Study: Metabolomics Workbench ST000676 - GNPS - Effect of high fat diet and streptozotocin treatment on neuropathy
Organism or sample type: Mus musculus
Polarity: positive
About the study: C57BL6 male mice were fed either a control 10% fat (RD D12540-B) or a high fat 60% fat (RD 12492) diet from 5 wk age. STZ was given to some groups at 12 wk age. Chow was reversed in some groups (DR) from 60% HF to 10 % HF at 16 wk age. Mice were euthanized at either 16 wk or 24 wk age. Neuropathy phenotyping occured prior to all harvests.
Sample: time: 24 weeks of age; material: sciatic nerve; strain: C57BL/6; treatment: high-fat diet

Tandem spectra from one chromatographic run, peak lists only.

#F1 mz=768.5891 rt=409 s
#Mass, INTENSITY
768.5811, 100
627.5342, 47
184.0729, 15
760.5784, 13

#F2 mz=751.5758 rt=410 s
#Mass, INTENSITY
362.2773, 100
361.2734, 96
610.5269, 85
390.2768, 74
391.2802, 65
388.2923, 19
387.2888, 15
485.2834, 13
733.5345, 13
484.2816, 9
364.2608, 8
609.5239, 7
365.2629, 6
203.1786, 6

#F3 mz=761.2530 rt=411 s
#Mass, INTENSITY
184.0728, 100
185.0751, 19
125.0000, 9
759.1608, 6
86.0975, 4
758.1588, 3
496.3395, 3

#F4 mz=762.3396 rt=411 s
#Mass, INTENSITY
184.0728, 100
185.0759, 40
186.0774, 15
760.1591, 7
125.0000, 5
86.0974, 2

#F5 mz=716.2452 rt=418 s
#Mass, INTENSITY
575.5112, 100
340.2932, 59
341.2923, 53
339.2916, 49
326.2757, 39
325.2715, 29
378.2645, 28
377.2654, 27
376.2551, 26
390.2747, 23
574.5293, 22
601.5287, 22
327.2762, 15
601.4997, 13

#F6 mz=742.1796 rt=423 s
#Mass, INTENSITY
724.6071, 100
562.5498, 53
601.5272, 19
627.5367, 15
264.2687, 12
580.5558, 11
550.5459, 9
600.5084, 7
550.5770, 7
544.5355, 6
568.5486, 6
544.5600, 6
184.0744, 4
341.3001, 4

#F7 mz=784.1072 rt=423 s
#Mass, INTENSITY
766.6151, 100
184.0722, 95
604.5573, 42
586.5458, 25
724.5176, 12
724.4813, 11
262.2574, 10
600.5151, 9
185.0777, 8
574.5601, 8
642.5338, 6
588.5620, 6
642.5665, 5
782.5699, 5

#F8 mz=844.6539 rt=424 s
#Mass, INTENSITY
659.5963, 100
786.6011, 39
184.0729, 5

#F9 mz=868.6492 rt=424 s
#Mass, INTENSITY
810.5995, 100
683.5948, 73
184.0720, 9

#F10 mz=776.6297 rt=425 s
#Mass, INTENSITY
387.2889, 100
390.2755, 49
635.5391, 49
184.0732, 41
385.2729, 34
392.2939, 16
579.5222, 12
185.0760, 11
510.2988, 7
413.3029, 6
758.5502, 6
389.3054, 5
340.2940, 5
597.5301, 4

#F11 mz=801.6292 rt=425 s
#Mass, INTENSITY
184.0724, 100
766.6116, 85
784.6292, 61
604.5535, 38
783.6598, 26
219.1748, 24
639.6032, 21
621.5897, 14
783.6195, 14
586.5504, 14
577.5255, 14
339.2901, 11
714.5326, 9
620.6005, 9

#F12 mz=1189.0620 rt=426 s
#Mass, INTENSITY
1183.3832, 100
1120.3540, 39
1183.7195, 34
1120.6931, 13
1189.0504, 11
1087.3407, 10
1177.7062, 10
937.1033, 8
1173.2562, 8
1050.1926, 7
1139.3741, 6
1184.0531, 6
1123.7217, 6
289.1503, 6

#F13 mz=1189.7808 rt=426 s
#Mass, INTENSITY
1184.0530, 100
1121.0277, 33
1184.3892, 19
1088.0040, 9
1178.3817, 9
1121.3615, 7
1183.7198, 6
1140.0382, 6
1174.2648, 6
1120.6954, 5
289.1501, 4
1173.7590, 4
1050.6918, 3
1051.1986, 3

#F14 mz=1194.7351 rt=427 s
#Mass, INTENSITY
1183.3815, 100
1183.7180, 43
1120.3623, 38
1120.6906, 16
1189.0553, 16
1087.3378, 11
1177.7047, 11
1173.2657, 9
1184.0597, 8
1050.1938, 7
289.1502, 7
1087.6799, 6
1189.3992, 6
937.1085, 5

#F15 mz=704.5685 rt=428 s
#Mass, INTENSITY
340.2920, 100
563.5272, 79
341.2949, 69
339.2878, 55
365.2637, 43
314.2760, 40
364.2589, 32
313.2723, 27
366.2641, 25
391.2781, 22
315.2810, 21
392.2822, 13
390.2744, 13
184.0725, 11

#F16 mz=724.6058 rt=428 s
#Mass, INTENSITY
724.6061, 100
681.4813, 16
264.2701, 13
361.2729, 7
562.5626, 5
583.5098, 5
544.5343, 4
544.5562, 4
546.5532, 3
364.2631, 3
250.2530, 2
278.2837, 2
164.0088, 2
386.2496, 2

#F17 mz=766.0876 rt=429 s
#Mass, INTENSITY
388.2908, 100
387.2839, 52
624.5383, 39
378.2797, 36
625.5185, 36
379.2776, 31
184.0723, 25
361.2762, 24
583.5009, 16
404.2826, 15
625.5550, 13
723.4785, 12
625.4973, 9
389.2951, 9

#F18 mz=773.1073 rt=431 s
#Mass, INTENSITY
754.6180, 100
755.6225, 52
592.5657, 51
574.5550, 46
264.2684, 33
593.5686, 16
575.5583, 12
562.5541, 9
576.5677, 6
610.5746, 6
252.2680, 5
282.2791, 3
265.2710, 2
328.3203, 2

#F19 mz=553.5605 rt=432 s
#Mass, INTENSITY
535.5273, 100
265.2712, 41
264.2682, 40
517.5156, 13
282.2782, 6
283.2821, 6
252.2684, 4
253.2722, 3
505.5166, 3

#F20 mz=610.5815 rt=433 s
#Mass, INTENSITY
592.5637, 100
610.5738, 46
264.2663, 46
575.4915, 31
574.5567, 29
562.5521, 11
252.2673, 9
593.5032, 7
282.2754, 5
338.2792, 5
312.2614, 4
339.2801, 4
313.2631, 3
337.2708, 3

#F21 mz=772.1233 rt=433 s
#Mass, INTENSITY
754.6187, 100
592.5658, 36
574.5548, 29
264.2680, 13
184.0725, 13
562.5567, 7
610.5785, 5
576.5687, 3
630.5549, 3

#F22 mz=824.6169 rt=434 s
#Mass, INTENSITY
824.6224, 100
806.6528, 24
644.5937, 14
662.6094, 12
184.0726, 9
626.5862, 9
264.2659, 2
341.3045, 1
645.5399, 1
252.2691, 1
807.6684, 1
262.0468, 1
628.6064, 1
789.6451, 1

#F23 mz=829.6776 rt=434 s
#Mass, INTENSITY
829.6708, 100
771.6061, 30
184.0724, 18
728.5596, 4
746.5938, 3
770.5914, 3
649.6328, 3
811.6880, 2
667.6353, 2
390.2769, 1
827.0340, 1
339.2773, 1

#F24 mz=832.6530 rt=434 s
#Mass, INTENSITY
774.5989, 100
832.6557, 49
184.0713, 13
814.6539, 10
652.6002, 5
670.6074, 2

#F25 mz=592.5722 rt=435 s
#Mass, INTENSITY
264.2673, 100
574.5516, 67
562.5513, 19
252.2685, 19
282.2769, 13
236.2369, 5
328.3207, 5
574.4869, 2

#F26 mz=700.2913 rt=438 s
#Mass, INTENSITY
311.2527, 100
559.5067, 93
313.2780, 56
665.5261, 49
390.2780, 44
337.2701, 35
339.2908, 29
364.2456, 21
388.2591, 20
309.2477, 14
364.2712, 12
311.2843, 11
682.5494, 8
337.2867, 6

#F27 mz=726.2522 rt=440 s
#Mass, INTENSITY
339.2901, 100
337.2698, 50
388.2623, 29
585.5338, 25
392.2911, 18
388.2487, 17
587.5632, 16
390.2648, 12
462.3156, 10
390.2860, 6
708.5816, 4

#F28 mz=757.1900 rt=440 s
#Mass, INTENSITY
738.6232, 100
739.6251, 82
264.2685, 52
576.5718, 48
577.5754, 25
558.5583, 13
559.5668, 9
265.2717, 7
594.5772, 7
282.2807, 5
252.2706, 4
546.5632, 3
560.5808, 3
595.5969, 2

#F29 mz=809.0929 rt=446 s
#Mass, INTENSITY
790.6528, 100
628.6016, 46
264.2683, 26
791.6566, 24
610.5897, 14
629.6072, 8
646.6105, 7
262.2531, 5
282.2781, 3
612.6085, 3
611.5919, 2

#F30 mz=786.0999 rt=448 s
#Mass, INTENSITY
184.0729, 100
768.6345, 26
606.5805, 9
767.6401, 8
588.5712, 7
264.2687, 3
124.9995, 3
605.5983, 3

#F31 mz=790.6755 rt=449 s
#Mass, INTENSITY
184.0724, 100
185.0751, 55
186.0770, 29
264.2678, 17
788.1014, 17
610.5919, 13
605.5489, 11
628.6025, 6
124.9994, 6
612.6044, 4
262.2521, 3

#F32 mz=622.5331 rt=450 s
#Mass, INTENSITY
587.5082, 100
622.5380, 43
604.5986, 32
325.2732, 30
337.2733, 27
263.2529, 10
605.5265, 8
339.2875, 7
323.2636, 5
604.5706, 5
337.2990, 5
605.4971, 4
262.2589, 4
339.3004, 3

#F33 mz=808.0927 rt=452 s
#Mass, INTENSITY
790.6549, 100
628.6025, 50
610.5930, 16
264.2691, 14
646.6130, 10
262.2537, 5
612.6078, 3
598.5875, 3

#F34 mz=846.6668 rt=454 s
#Mass, INTENSITY
788.6137, 100
661.6108, 53
184.0733, 10

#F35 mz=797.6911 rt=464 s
#Mass, INTENSITY
779.6558, 100
617.6031, 37
599.5926, 9
616.6036, 6
656.5689, 6
264.2682, 6
635.6145, 5
262.2517, 5
265.2704, 3
263.2560, 3

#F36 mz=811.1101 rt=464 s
#Mass, INTENSITY
648.6275, 100
630.6171, 85
792.6688, 22
649.6309, 12
184.0726, 8
264.2680, 8
631.6207, 7
612.6070, 6
284.2939, 5
793.6754, 4
265.2726, 3
266.2823, 3

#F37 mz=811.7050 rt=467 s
#Mass, INTENSITY
793.6729, 100
631.6206, 51
184.0733, 38
649.6296, 32
264.2685, 13
613.6035, 12
630.6141, 10
265.2717, 9
648.6263, 5

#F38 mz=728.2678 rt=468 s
#Mass, INTENSITY
339.2890, 100
390.2738, 51
587.5405, 47
710.5684, 15
462.2890, 10
462.3030, 7
292.2950, 6
339.3213, 6
604.6118, 5
726.2774, 3
390.3217, 3
337.2631, 3
569.5441, 3
307.3009, 3

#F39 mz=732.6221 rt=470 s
#Mass, INTENSITY
340.2931, 100
591.5629, 70
339.2889, 69
341.2958, 64
393.2955, 61
392.2919, 38
394.2981, 37
590.5553, 11
714.5670, 10
463.3017, 8
464.3028, 7
308.3024, 6
589.5549, 6
309.3035, 4

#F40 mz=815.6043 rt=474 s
#Mass, INTENSITY
184.0735, 100
185.0766, 45
797.6793, 19
186.0780, 18
813.0836, 9
125.0000, 4

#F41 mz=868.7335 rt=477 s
#Mass, INTENSITY
868.7277, 100
792.6675, 29
630.6146, 12
810.6773, 9
612.6025, 3
59.0632, 3
264.2675, 3
648.6271, 2
184.0727, 1
865.9600, 1

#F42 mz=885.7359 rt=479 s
#Mass, INTENSITY
885.7255, 100
827.6858, 13
827.7164, 13
700.5413, 6
184.0714, 4
784.6602, 4
809.6724, 4
802.6345, 3
629.4502, 3
700.6434, 2
591.5098, 2
867.7000, 2
827.6323, 1
825.6328, 1

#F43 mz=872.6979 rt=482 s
#Mass, INTENSITY
872.6910, 100
687.6263, 84
814.6792, 28
184.0728, 8
855.7089, 4
693.6579, 3
812.5463, 2

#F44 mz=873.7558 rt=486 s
#Mass, INTENSITY
815.6950, 100
688.6269, 86
184.0728, 20
687.6307, 6

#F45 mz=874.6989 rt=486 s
#Mass, INTENSITY
816.6454, 100
689.6414, 41
184.0731, 9

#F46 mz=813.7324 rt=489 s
#Mass, INTENSITY
184.0729, 100
651.6454, 61
633.6342, 33
795.6728, 17
650.6426, 11
811.0815, 8
632.6274, 7
124.9999, 4

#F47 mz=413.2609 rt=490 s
#Mass, INTENSITY
325.3312, 100
396.4033, 48
301.1420, 28
324.3289, 26
342.3508, 25
395.4109, 8
396.4257, 6
339.3404, 6

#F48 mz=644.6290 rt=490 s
#Mass, INTENSITY
644.6279, 100
264.2671, 31
626.6201, 9
278.2845, 6
282.2780, 3
614.6216, 2
642.5628, 2
361.2827, 2
252.2708, 1
642.4600, 1
627.5350, 1
459.2834, 1
266.2880, 1

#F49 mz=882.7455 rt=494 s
#Mass, INTENSITY
882.7486, 100
806.6793, 12
644.6350, 5
824.6908, 4
685.6076, 3
879.9206, 2
626.6228, 2
868.6762, 2
59.0635, 1
697.6115, 1
824.6406, 1
823.5124, 1
847.6951, 1
823.5744, 1

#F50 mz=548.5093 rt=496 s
#Mass, INTENSITY
475.4138, 100
548.5062, 91
419.3499, 83
149.0610, 29
167.0719, 16
107.0480, 13
531.4637, 12
531.4935, 10
219.1766, 3
205.1194, 3
531.5217, 3
163.1103, 2
71.0842, 2

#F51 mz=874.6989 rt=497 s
#Mass, INTENSITY
816.6471, 100
689.6409, 43
184.0726, 9
811.6868, 2

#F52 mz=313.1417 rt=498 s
#Mass, INTENSITY
149.0230, 100
91.0556, 64
313.1404, 36
205.0853, 24
296.2374, 5
102.0919, 4
121.0266, 4
239.0738, 3
149.0452, 2

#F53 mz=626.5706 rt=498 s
#Mass, INTENSITY
591.5288, 100
626.5728, 26
327.2875, 17
339.2870, 13
609.5451, 3
341.3031, 3
609.5020, 3
353.2993, 2
313.2722, 2

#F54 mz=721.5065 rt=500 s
#Mass, INTENSITY
721.5064, 100
606.5400, 4
184.0745, 3
59.0638, 3
580.5497, 2
704.5645, 1
185.0692, 1
719.2378, 1

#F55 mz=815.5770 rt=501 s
#Mass, INTENSITY
797.6927, 100
184.0731, 95
635.6420, 24
634.6375, 12
633.6353, 10
265.2715, 9
813.0925, 8
264.2685, 7
617.6314, 7
796.6880, 6
616.6238, 4
653.6528, 4
266.2751, 4
795.6898, 4

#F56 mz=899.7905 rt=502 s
#Mass, INTENSITY
899.7949, 100
794.6813, 48
812.6924, 32
632.6331, 15
841.7134, 4
614.6189, 4
88.1129, 3
264.2662, 3
650.6408, 3
714.6508, 2
816.6604, 1

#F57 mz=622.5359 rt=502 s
#Mass, INTENSITY
365.2673, 100
622.5391, 78
145.0854, 32
604.5912, 17
339.2864, 14
240.2666, 11
203.1764, 8
367.3148, 7
264.2645, 6
605.5174, 5
605.6138, 5
239.1628, 4
379.2874, 3
109.0995, 3

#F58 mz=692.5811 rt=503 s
#Mass, INTENSITY
692.5795, 100
395.3113, 26
573.4853, 25
421.3274, 21
601.5129, 9
393.2996, 9
675.5552, 7
587.5014, 6
407.3163, 6
674.6387, 3
577.5126, 2
437.3554, 2
263.2348, 2
423.3541, 1

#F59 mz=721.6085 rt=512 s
#Mass, INTENSITY
721.6057, 100
59.0634, 13
606.5516, 2
184.0740, 1
719.2971, 1

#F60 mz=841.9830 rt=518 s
#Mass, INTENSITY
184.0733, 100
679.6776, 54
661.6661, 33
678.6805, 9
823.7100, 7
837.6917, 6
782.5783, 5
660.6662, 4
839.0414, 4
838.6835, 4
839.6977, 3
816.6689, 3
782.6309, 3
816.7206, 2

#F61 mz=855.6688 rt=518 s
#Mass, INTENSITY
855.6720, 100
714.6461, 58
844.6783, 57
184.0729, 10
807.5833, 6
713.6458, 4
683.6015, 4
818.6733, 2
837.7082, 1

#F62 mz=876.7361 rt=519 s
#Mass, INTENSITY
818.6592, 100
691.6486, 48
690.6447, 9
184.0737, 8
549.4826, 5
689.6494, 4
687.6221, 3
504.3405, 3
603.4519, 3
859.7117, 2
735.6316, 2
562.4191, 2
603.5332, 2

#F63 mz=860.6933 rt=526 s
#Mass, INTENSITY
825.6909, 100
675.6298, 27
601.5181, 19
573.4861, 19
547.4731, 14
561.4509, 13
589.4835, 12
563.4666, 12
575.5003, 10
184.0739, 9
571.4710, 8
843.7175, 7
569.4545, 7
599.5037, 6

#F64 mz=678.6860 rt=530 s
#Mass, INTENSITY
660.6617, 100
678.6767, 55
264.2669, 27
423.3851, 14
489.4290, 13
642.6500, 10
449.3574, 4
630.6492, 3
252.2677, 3
461.3935, 3
661.6030, 3
229.1797, 3
282.2752, 3
390.3037, 2

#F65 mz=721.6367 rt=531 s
#Mass, INTENSITY
602.5174, 100
422.3329, 55
424.3483, 46
421.3308, 41
423.3437, 34
601.5170, 18
704.5919, 16
606.5459, 6
719.2714, 3
265.2540, 3
264.2402, 2

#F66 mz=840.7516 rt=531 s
#Mass, INTENSITY
822.7173, 100
660.6641, 43
264.2685, 16
642.6533, 12
678.6748, 7

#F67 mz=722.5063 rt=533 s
#Mass, INTENSITY
722.5079, 100
705.4937, 43
603.5360, 22
423.3383, 21
424.3510, 17
704.6874, 14
425.3557, 13
422.3318, 13
607.5501, 12
602.5186, 12
603.5069, 9
705.5336, 8
577.5168, 6
315.2673, 5

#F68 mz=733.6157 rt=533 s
#Mass, INTENSITY
733.6077, 100
184.0728, 14
412.3520, 6
716.5773, 4
411.3548, 3
576.5140, 3
460.3534, 3
185.0762, 3
592.5304, 2
340.2859, 2
436.3389, 2
411.3316, 2
599.4858, 2
575.5167, 1

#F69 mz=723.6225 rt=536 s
#Mass, INTENSITY
723.6230, 100
663.4532, 14
59.0636, 10
706.5031, 5
705.6953, 3
603.5390, 2
423.3399, 2
551.3461, 2
705.6711, 2
607.4014, 2
468.4265, 2
721.3254, 2
467.3975, 2
607.3748, 1

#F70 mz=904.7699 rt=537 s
#Mass, INTENSITY
904.7573, 100
846.6810, 41
631.4876, 18
605.4748, 13
869.7233, 8
577.5172, 8
853.7242, 7
575.5005, 6
887.7312, 5
845.6772, 5
613.4800, 4
293.2079, 3
184.0724, 3
587.4622, 2

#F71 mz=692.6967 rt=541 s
#Mass, INTENSITY
692.6931, 100
577.5173, 65
437.4006, 12
489.4330, 11
414.2686, 7
59.0634, 7
674.6744, 4
413.2646, 3
184.0702, 3
463.3763, 3
301.1495, 3
634.6347, 3
413.2815, 2
675.5156, 2

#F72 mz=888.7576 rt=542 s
#Mass, INTENSITY
888.7526, 100
853.7279, 92
573.4863, 17
599.4980, 16
691.6490, 13
601.5153, 11
575.5010, 7
571.4726, 7
871.7382, 7
709.6577, 6
689.6460, 5
426.4048, 5
591.4952, 5
597.4855, 5

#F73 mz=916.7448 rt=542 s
#Mass, INTENSITY
858.6957, 100
916.7520, 52
881.7518, 15
184.0726, 5
899.7655, 3

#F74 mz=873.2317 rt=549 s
#Mass, INTENSITY
184.0728, 100
124.9997, 7
185.0753, 6
869.9202, 5
870.9208, 3
608.4641, 3
86.0974, 3

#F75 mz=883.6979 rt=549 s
#Mass, INTENSITY
872.7100, 100
883.6973, 33
835.6144, 11
184.0728, 8
711.6238, 6
873.7131, 5

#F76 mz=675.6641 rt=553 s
#Mass, INTENSITY
640.6268, 100
360.3521, 22
675.6653, 12
658.6395, 3

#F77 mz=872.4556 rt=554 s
#Mass, INTENSITY
184.0724, 100
869.9216, 40
608.4625, 12
124.9997, 7
184.9617, 6
689.6406, 4

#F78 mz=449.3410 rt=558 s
#Mass, INTENSITY
449.3393, 100
59.0622, 46
321.2331, 9
368.3332, 7

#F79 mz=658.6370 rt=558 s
#Mass, INTENSITY
640.6260, 100
658.6429, 25
360.3501, 14

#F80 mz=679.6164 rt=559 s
#Mass, INTENSITY
679.6094, 100
644.6356, 29
661.6594, 16
643.6352, 3
362.3576, 3
642.6526, 3
661.6093, 2
397.3703, 2
339.2881, 2
361.3513, 1
643.6662, 1
265.2737, 1
264.2679, 1
363.3548, 1

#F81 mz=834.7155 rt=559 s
#Mass, INTENSITY
834.7109, 100
577.5182, 67
603.5294, 31
575.4976, 10
517.4223, 6
602.5203, 6
313.2721, 4
339.2892, 4
574.4914, 3
561.4453, 3
543.4399, 3
817.6910, 2
535.4356, 2
519.4366, 2

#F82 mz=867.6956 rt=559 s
#Mass, INTENSITY
867.6891, 100
576.5052, 11
578.5210, 11
832.7418, 9
550.4874, 8
850.7595, 7
575.5023, 5
577.5193, 5
549.4886, 4
808.5939, 3
552.5045, 3
684.5973, 2
551.4980, 1
593.5063, 1

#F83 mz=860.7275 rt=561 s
#Mass, INTENSITY
603.5333, 100
719.6826, 83
601.5168, 42
184.0739, 23
339.2907, 14
543.4420, 13
718.6774, 12
561.4514, 10
675.6211, 7
629.5539, 6
843.7151, 6
717.6718, 6
545.4601, 5
185.0764, 4

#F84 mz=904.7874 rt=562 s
#Mass, INTENSITY
904.7764, 100
869.7604, 65
846.6860, 19
587.5010, 18
601.5201, 9
575.5029, 8
589.5157, 7
603.5385, 6
613.5189, 6
605.4803, 5
631.4963, 5
887.7680, 5
851.7509, 2
615.5331, 2

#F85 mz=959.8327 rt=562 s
#Mass, INTENSITY
872.7081, 100
959.8285, 92
184.0727, 5
901.7341, 2

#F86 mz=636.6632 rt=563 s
#Mass, INTENSITY
636.6641, 100
618.6492, 29
268.3000, 20
368.3888, 6
286.3074, 3
601.5120, 1
339.2875, 1
619.5404, 1
619.6126, 1
619.6377, 1
634.6539, 1

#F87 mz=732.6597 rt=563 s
#Mass, INTENSITY
477.4315, 100
184.0732, 83
489.4283, 69
340.2927, 26
517.4564, 25
591.5593, 24
715.6320, 18
491.4454, 18
339.2934, 16
341.2993, 15
392.2929, 15
393.2956, 13
515.4468, 13
714.6560, 12

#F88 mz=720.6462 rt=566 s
#Mass, INTENSITY
720.6450, 100
465.4294, 65
605.5441, 48
503.4407, 31
489.4256, 28
505.4547, 12
491.4165, 9
477.3863, 9
184.0724, 8
517.4656, 8
579.5165, 7
505.4717, 6
491.3915, 4
703.6251, 4

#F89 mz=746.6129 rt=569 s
#Mass, INTENSITY
605.5466, 100
184.0728, 48
491.4478, 7
503.4539, 4
631.5769, 4
557.4940, 4
425.4083, 3
423.3836, 3
729.6547, 3
545.4601, 3
744.1825, 3
503.4270, 2

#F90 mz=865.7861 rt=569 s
#Mass, INTENSITY
592.5000, 100
598.4896, 58
591.4967, 47
578.5208, 41
848.6924, 40
566.4844, 29
597.4825, 26
568.4415, 19
577.5179, 18
600.5062, 17
565.4824, 16
570.4606, 16
550.4937, 12
848.7500, 12

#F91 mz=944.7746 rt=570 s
#Mass, INTENSITY
886.7247, 100
944.7857, 87
909.7884, 32
627.5369, 6
184.0728, 5
601.5150, 5
629.5511, 4
927.7990, 4
599.5024, 3
603.5357, 2
885.6299, 2
